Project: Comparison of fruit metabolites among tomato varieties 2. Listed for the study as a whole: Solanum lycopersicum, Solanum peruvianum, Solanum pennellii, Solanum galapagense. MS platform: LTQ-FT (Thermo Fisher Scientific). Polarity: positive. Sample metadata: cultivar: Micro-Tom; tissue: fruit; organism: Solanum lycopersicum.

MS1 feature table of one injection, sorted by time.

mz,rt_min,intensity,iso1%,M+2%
388.181,13.81,1.6e4,-,-
394.128,13.81,1.5e4,-,-
143.118,13.81,1.0e4,-,-
810.949,13.81,5.3e3,-,-
208.100,13.84,1.2e4,-,-
250.209,13.84,4.1e3,-,-
818.913,13.87,1.6e4,-,-
391.284,13.87,9.9e3,-,-
819.413,13.87,6.2e3,-,-
811.877,13.87,4.5e3,-,-
376.045,13.90,8.7e3,-,-
540.939,13.90,6.4e3,-,-
378.038,13.93,2.3e4,-,-
377.041,13.96,5.1e4,-,-
379.031,13.96,4.3e3,-,-
427.207,13.99,1.7e4,-,-
381.035,13.99,1.6e4,-,-
309.998,13.99,9.7e3,-,-
252.217,13.99,8.6e3,-,-
380.036,13.99,7.6e3,-,-
249.206,14.03,2.8e4,-,-
207.159,14.03,1.3e4,-,-
1123.674,14.03,7.7e3,-,-
324.207,14.06,1.3e4,-,-
378.045,14.06,5.5e3,-,-
469.353,14.09,1.5e4,-,-
1140.653,14.09,7.8e3,-,-
382.170,14.12,4.7e4,-,-
810.873,14.12,1.0e4,-,-
235.183,14.14,1.6e4,-,-
167.089,14.17,7.3e4,-,-
414.284,14.20,7.7e4,-,-
378.028,14.20,1.5e4,-,-
331.165,14.23,7.6e4,-,-
372.237,14.26,3.4e4,-,-
166.088,14.26,2.4e4,-,-
518.221,14.29,7.7e4,-,-
266.162,14.37,6.8e4,-,-
266.664,14.40,5.1e4,-,-
302.105,14.42,2.8e4,-,-
207.159,14.42,9.7e3,-,-
312.130,14.45,5.4e4,-,-
249.206,14.45,2.6e4,-,-
381.035,14.45,1.6e4,-,-
810.341,14.45,7.0e3,-,-
531.317,14.48,7.5e4,28,-
209.092,14.48,2.5e4,-,-
380.041,14.48,4.9e3,-,-
586.122,14.54,1.3e4,-,-
195.088,14.54,1.2e4,-,-
811.436,14.57,6.6e3,-,-
309.144,14.60,2.0e4,-,-
551.852,14.60,6.5e3,-,-
541.281,14.63,1.5e4,-,-
819.414,14.63,8.8e3,-,-
249.206,14.66,3.4e4,-,-
142.097,14.66,2.7e4,-,-
469.353,14.66,2.1e4,-,-
266.232,14.69,2.7e4,-,-
378.040,14.69,2.1e4,-,-
221.092,14.69,1.5e4,-,-
339.129,14.69,1.3e4,-,-
445.104,14.75,5.5e4,20,-
142.097,14.75,3.3e4,-,-
302.106,14.75,2.8e4,-,-
339.165,14.75,1.5e4,-,-
376.027,14.75,8.0e3,-,-
445.099,14.75,8.0e3,-,-
984.355,14.78,4.2e4,50,-
251.139,14.78,3.7e4,-,-
481.204,14.78,9.0e3,-,-
469.354,14.82,2.0e4,-,-
381.035,14.82,1.6e4,-,-
423.150,14.82,1.5e4,-,-
295.139,14.85,7.5e4,-,-
312.165,14.85,2.7e4,-,-
207.159,14.85,1.2e4,-,-
378.024,14.85,5.8e3,-,-
299.116,14.88,2.5e4,-,-
343.106,14.88,1.5e4,-,-
540.604,14.88,9.0e3,-,-
609.310,14.88,4.8e3,-,-
302.196,14.91,3.1e4,-,-
363.092,14.91,2.1e4,-,-
380.028,14.94,1.6e4,-,-
1140.654,14.94,9.3e3,-,-
236.184,14.97,4.2e4,-,-
249.206,14.97,2.9e4,-,-
239.212,14.97,1.2e4,-,-
1103.701,14.97,1.2e4,-,-
517.155,15.00,1.8e4,-,-
308.134,15.00,1.4e4,-,-
195.088,15.00,1.1e4,-,-
207.113,15.00,7.2e3,-,-
718.186,15.03,1.4e4,-,-
631.187,15.03,1.3e4,-,-
199.029,15.03,6.9e3,-,-
377.045,15.03,4.6e3,-,-
198.185,15.07,1.5e4,-,-
309.998,15.07,1.2e4,-,-
143.118,15.07,1.0e4,-,-
1495.794,15.07,7.2e3,-,-
380.042,15.07,5.5e3,-,-
376.049,15.07,4.8e3,-,-
266.233,15.10,2.7e4,-,-
142.097,15.13,3.7e4,-,-
525.137,15.13,2.9e4,-,-
1118.722,15.13,1.8e4,-,-
379.038,15.16,5.2e4,-,-
822.303,15.16,3.9e4,37,-
235.182,15.16,2.2e4,-,-
391.284,15.16,9.6e3,-,-
834.407,15.16,6.6e3,-,-
236.114,15.19,7.3e3,-,-
541.281,15.22,1.3e4,-,-
810.447,15.22,6.8e3,-,-
394.163,15.26,2.0e4,-,-
466.204,15.26,9.7e3,-,-
379.038,15.29,5.4e4,-,-
458.159,15.29,4.1e4,-,-
249.206,15.29,3.1e4,-,-
381.035,15.29,1.8e4,-,-
812.418,15.29,1.0e4,-,-
718.201,15.32,4.8e4,36,-
267.170,15.32,4.2e4,-,-
252.217,15.32,1.0e4,-,-
811.436,15.35,9.3e3,-,-
394.164,15.38,5.4e4,-,-
266.233,15.38,2.5e4,-,-
469.354,15.38,2.0e4,35,-
1101.661,15.38,8.2e3,-,-
607.265,15.38,6.2e3,-,-
540.612,15.44,3.9e4,22,-
810.397,15.44,3.6e4,-,-
811.918,15.44,3.1e4,-,-
541.281,15.44,1.7e4,50,-
810.874,15.44,1.2e4,-,-
488.169,15.47,5.5e4,25,-
217.040,15.47,6.7e3,-,-
284.207,15.53,4.4e4,-,-
249.206,15.53,3.1e4,20,-
392.148,15.53,2.8e4,-,-
256.175,15.53,2.5e4,-,-
266.232,15.53,2.5e4,-,-
819.415,15.53,7.9e3,-,-
612.208,15.53,7.6e3,-,-
287.221,15.53,4.8e3,-,-
540.938,15.56,5.4e3,-,-
609.240,15.59,5.6e3,-,-
810.432,15.62,1.6e4,42,-
625.275,15.62,7.2e3,-,-
610.302,15.62,5.2e3,-,-
266.232,15.64,2.5e4,-,-
401.048,15.64,1.3e4,-,-
810.342,15.64,5.5e3,-,-
380.119,15.67,4.3e4,-,-
725.177,15.67,1.9e4,-,-
198.185,15.67,1.7e4,-,-
971.365,15.67,1.6e4,-,-
324.207,15.67,1.2e4,-,-
278.142,15.67,1.2e4,-,-
195.088,15.67,9.8e3,-,-
364.091,15.67,5.2e3,-,-
834.906,15.67,4.9e3,-,-
1102.734,15.70,5.2e3,-,-
610.273,15.73,2.8e4,-,-
469.354,15.73,2.0e4,-,-
224.186,15.73,1.1e4,-,-
298.186,15.73,1.0e4,-,-
377.042,15.76,5.3e4,-,-
396.186,15.76,2.1e4,-,-
452.206,15.76,1.6e4,-,-
904.243,15.76,1.4e4,-,-
554.295,15.76,1.1e4,-,-
298.097,15.78,4.2e4,-,-
419.155,15.78,1.7e4,-,-
1102.664,15.78,7.8e3,-,-
413.141,15.81,4.6e4,-,-
236.184,15.81,4.3e4,-,-
609.310,15.81,6.6e3,-,-
905.254,15.84,7.6e4,46,-
193.133,15.84,2.1e4,-,-
356.101,15.84,1.9e4,-,-
503.146,15.84,1.1e4,-,-
391.284,15.84,8.8e3,-,-
217.040,15.84,6.4e3,-,-
499.202,15.87,5.7e4,-,-
308.001,15.87,1.3e4,-,-
1124.681,15.87,7.4e3,-,-
195.088,15.90,1.3e4,-,-
811.381,15.90,7.3e3,-,-
381.035,15.93,1.8e4,-,-
453.231,15.93,9.4e3,-,-
292.158,15.98,3.4e4,-,-
540.946,15.98,3.4e4,-,-
810.376,15.98,1.3e4,-,-
810.934,15.98,1.3e4,-,-
540.938,15.98,7.3e3,-,-
295.165,16.01,1.1e4,-,-
812.419,16.01,9.9e3,-,-
239.212,16.04,1.1e4,-,-
551.351,16.04,1.1e4,-,-
355.102,16.07,3.5e4,-,-
309.998,16.07,1.4e4,-,-
810.949,16.07,5.8e3,-,-
609.270,16.10,7.3e4,-,-
249.206,16.10,3.0e4,-,-
143.118,16.10,1.2e4,-,-
252.217,16.10,9.0e3,-,-
142.098,16.14,4.8e4,-,-
266.233,16.14,2.5e4,-,-
517.147,16.17,1.2e4,-,-
308.001,16.17,1.1e4,-,-
378.046,16.17,5.2e3,-,-
379.038,16.20,6.0e4,-,-
1123.678,16.20,9.9e3,-,-
343.102,16.23,1.5e4,-,-
1119.725,16.23,1.2e4,-,-
541.281,16.23,1.2e4,-,-
688.177,16.26,2.2e4,-,-
811.401,16.26,1.4e4,-,-
247.126,16.32,4.6e4,-,-
818.913,16.35,2.0e4,-,-
810.874,16.35,1.0e4,-,-
593.233,16.37,7.5e4,-,-
246.120,16.37,3.8e4,-,-
188.071,16.40,5.5e4,-,-
206.094,16.40,2.4e4,-,-
401.114,16.43,5.2e4,-,-
453.296,16.43,4.8e4,-,-
977.278,16.46,7.5e4,75,-
649.284,16.46,6.2e4,-,-
565.239,16.46,2.9e4,-,-
382.029,16.46,1.4e4,-,-
427.197,16.49,4.3e4,-,-
265.143,16.49,3.5e4,-,-
445.201,16.49,3.1e4,-,-
325.091,16.52,3.0e4,-,-
294.264,16.52,2.0e4,-,-
142.098,16.55,4.3e4,-,-
207.149,16.58,2.9e4,-,-
627.155,16.61,6.8e4,-,-
377.041,16.61,5.6e4,-,-
236.184,16.61,3.9e4,-,-
291.180,16.61,2.3e4,-,-
469.354,16.61,2.2e4,-,-
378.024,16.61,8.9e3,-,-
810.873,16.61,8.3e3,-,-
379.038,16.64,5.0e4,10,-
818.412,16.64,1.5e4,-,-
874.254,16.66,6.1e4,34,-
450.197,16.66,2.5e4,-,-
541.281,16.72,1.5e4,-,-
273.170,16.72,1.5e4,-,-
207.159,16.72,1.2e4,-,-
610.302,16.72,6.0e3,-,-
1118.723,16.75,2.1e4,65,-
342.212,16.75,1.6e4,-,-
314.181,16.75,1.5e4,-,-
325.092,16.78,4.4e4,21,-
360.129,16.78,1.8e4,-,-
198.185,16.78,1.4e4,-,-
1123.678,16.78,1.1e4,-,-
252.217,16.78,1.1e4,-,-
173.128,16.78,5.3e3,-,-
572.143,16.81,3.1e4,-,-
249.206,16.81,2.8e4,-,-
224.186,16.81,1.1e4,-,-
309.154,16.81,9.6e3,-,-
551.853,16.81,5.6e3,-,-
539.161,16.84,2.3e4,-,-
478.222,16.84,1.8e4,-,-
812.417,16.84,5.8e3,-,-
204.087,16.87,1.8e4,-,-
1124.680,16.87,8.4e3,-,-
1101.661,16.87,8.2e3,-,-
325.149,16.89,4.8e4,-,-
385.116,16.89,3.0e4,-,-
266.233,16.89,2.5e4,-,-
324.207,16.89,1.2e4,-,-
391.284,16.89,8.4e3,-,-
319.151,16.92,5.5e4,-,-
142.098,16.92,4.7e4,-,-
874.235,16.92,3.0e4,-,-
811.437,16.92,8.1e3,-,-
810.448,16.92,7.2e3,-,-
380.042,16.92,5.3e3,-,-
810.380,16.95,1.2e4,-,-
217.040,16.95,5.2e3,-,-
236.114,16.95,4.7e3,-,-
236.059,16.98,5.8e4,-,-
142.098,16.98,3.2e4,-,-
325.092,16.98,2.9e4,-,-
467.118,16.98,1.8e4,-,-
729.225,17.01,3.1e4,-,-
345.118,17.01,2.6e4,-,-
362.145,17.01,1.9e4,-,-
345.154,17.01,1.5e4,-,-
457.112,17.01,1.4e4,-,-
341.090,17.01,1.1e4,-,-
403.197,17.04,2.5e4,-,-
207.159,17.07,1.1e4,-,-
195.088,17.07,9.6e3,-,-
171.076,17.07,7.8e3,-,-
387.092,17.10,2.2e4,-,-
351.202,17.10,1.8e4,-,-
1152.325,17.10,1.4e4,-,-
1103.704,17.13,1.2e4,-,-
610.200,17.13,5.6e3,-,-
810.936,17.15,1.1e4,-,-
377.042,17.18,5.2e4,-,-
757.234,17.18,4.7e4,-,-
463.145,17.18,2.5e4,-,-
295.129,17.18,2.1e4,-,-
266.233,17.21,3.0e4,-,-
344.228,17.24,4.8e4,-,-
325.092,17.24,4.2e4,-,-
435.129,17.27,7.1e4,-,-
249.206,17.27,3.2e4,-,-
906.282,17.27,2.8e4,-,-
372.259,17.27,2.7e4,-,-
540.604,17.27,8.9e3,-,-
549.246,17.31,2.9e4,-,-
408.180,17.31,2.3e4,-,-
199.029,17.31,9.9e3,-,-
343.106,17.34,1.7e4,-,-
1139.656,17.34,9.6e3,-,-
142.098,17.40,5.0e4,-,-
415.082,17.46,2.2e4,-,-
487.201,17.46,2.1e4,-,-
381.036,17.46,1.7e4,-,-
224.186,17.46,1.4e4,-,-
239.212,17.46,1.3e4,-,-
435.129,17.49,7.4e4,-,-
979.312,17.49,5.4e4,-,-
653.209,17.49,5.2e4,-,-
491.155,17.49,4.9e4,-,-
345.118,17.49,4.6e4,-,-
935.383,17.49,4.2e4,55,-
670.235,17.49,4.1e4,-,-
489.161,17.49,3.9e4,-,-
613.796,17.49,2.7e4,-,-
973.466,17.49,2.6e4,97,-
327.105,17.49,2.6e4,-,-
207.159,17.49,1.3e4,-,-
377.042,17.52,5.0e4,-,-
695.829,17.52,3.5e4,-,-
377.104,17.52,1.9e4,-,-
171.077,17.52,1.0e4,-,-
142.098,17.55,4.5e4,-,-
612.210,17.55,8.0e3,-,-
609.240,17.55,5.4e3,-,-
742.198,17.58,4.1e4,30,-
487.186,17.58,2.5e4,-,-
459.114,17.58,1.8e4,-,-
356.106,17.61,2.9e4,-,-
818.916,17.61,1.4e4,-,-
236.184,17.64,4.6e4,-,-
355.099,17.64,3.8e4,-,-
523.203,17.64,2.3e4,-,-
281.160,17.67,4.0e4,-,-
198.185,17.67,1.4e4,-,-
295.103,17.70,3.5e4,-,-
791.852,17.70,2.9e4,109,-
610.386,17.70,1.4e4,-,-
142.098,17.73,6.5e4,-,-
772.468,17.73,5.8e4,-,-
615.316,17.73,3.9e4,-,-
985.413,17.73,2.8e4,158,-
457.150,17.73,1.7e4,-,-
195.088,17.73,1.4e4,-,-
351.202,17.73,1.1e4,-,-
266.233,17.79,2.7e4,-,-
811.402,17.82,1.3e4,-,-
324.207,17.82,1.1e4,-,-
355.099,17.85,4.6e4,-,-
372.129,17.85,1.6e4,-,-
509.224,17.85,1.4e4,-,-
609.310,17.85,4.9e3,-,-
249.206,17.88,3.0e4,-,-
239.212,17.88,1.0e4,-,-
235.175,17.88,5.4e3,-,-
266.233,17.91,2.8e4,-,-
508.233,17.91,2.7e4,-,-
308.001,17.91,1.1e4,-,-
1103.705,17.91,9.3e3,-,-
388.254,17.94,7.5e4,-,-
579.156,17.94,2.3e4,-,-
540.603,17.94,6.6e3,-,-
611.277,17.94,5.1e3,-,-
629.257,17.97,4.3e4,-,-
224.186,17.97,1.3e4,-,-
379.035,17.97,9.0e3,-,-
609.240,17.97,5.1e3,-,-
675.321,18.00,7.3e4,-,-
377.043,18.00,5.2e4,-,-
249.206,18.00,3.2e4,-,-
335.134,18.00,1.7e4,-,-
353.144,18.00,1.7e4,-,-
541.282,18.00,1.5e4,-,-
